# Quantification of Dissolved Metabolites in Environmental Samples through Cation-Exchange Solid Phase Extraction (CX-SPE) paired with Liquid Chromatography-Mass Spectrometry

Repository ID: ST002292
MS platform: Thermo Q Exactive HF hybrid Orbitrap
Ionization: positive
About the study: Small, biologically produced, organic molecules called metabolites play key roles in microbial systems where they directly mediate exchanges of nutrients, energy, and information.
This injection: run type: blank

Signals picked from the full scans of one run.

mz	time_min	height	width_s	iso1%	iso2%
274.201	2.09	5.9e4	7	-	-
256.191	2.09	3.8e4	7	-	-
272.144	2.09	3.4e4	10	-	-
453.344	2.11	1.1e5	16	-	-
154.050	2.11	8.9e4	12	-	-
332.255	2.11	7.0e4	7	-	-
127.021	2.11	3.8e4	5	-	-
152.128	2.11	3.3e4	4	-	-
449.338	2.11	3.1e4	15	-	-
394.189	2.11	2.8e4	14	-	-
371.092	2.11	2.8e4	6	-	-
193.095	2.11	2.7e4	11	-	-
107.050	2.11	2.7e4	4	-	-
198.149	2.12	1.3e5	27	-	-
96.081	2.12	7.7e4	16	-	-
206.081	2.12	6.5e4	9	-	-
200.128	2.12	6.4e4	14	-	-
402.234	2.12	5.4e4	7	-	-
147.092	2.12	3.7e4	8	-	-
174.185	2.12	3.1e4	6	-	-
158.071	2.14	5.5e4	7	-	-
177.113	2.14	4.4e4	6	-	-
145.076	2.15	1.3e5	11	-	-
442.058	2.15	1.1e5	7	-	-
271.996	2.15	1.0e5	6	-	-
186.055	2.15	9.0e4	15	-	-
249.123	2.15	5.8e4	20	-	-
133.086	2.15	5.5e4	7	-	-
143.118	2.15	4.1e4	23	-	-
183.149	2.15	3.7e4	8	-	-
355.934	2.15	3.5e4	21	-	-
458.025	2.15	3.3e4	32	-	-
128.107	2.17	1.4e5	9	-	-
165.102	2.17	1.1e5	30	-	-
122.060	2.17	8.2e4	11	-	-
204.066	2.17	6.0e4	7	-	-
382.259	2.17	5.3e4	7	-	-
134.060	2.17	4.0e4	5	-	-
653.146	2.17	3.9e4	6	-	-
197.100	2.17	3.7e4	8	-	-
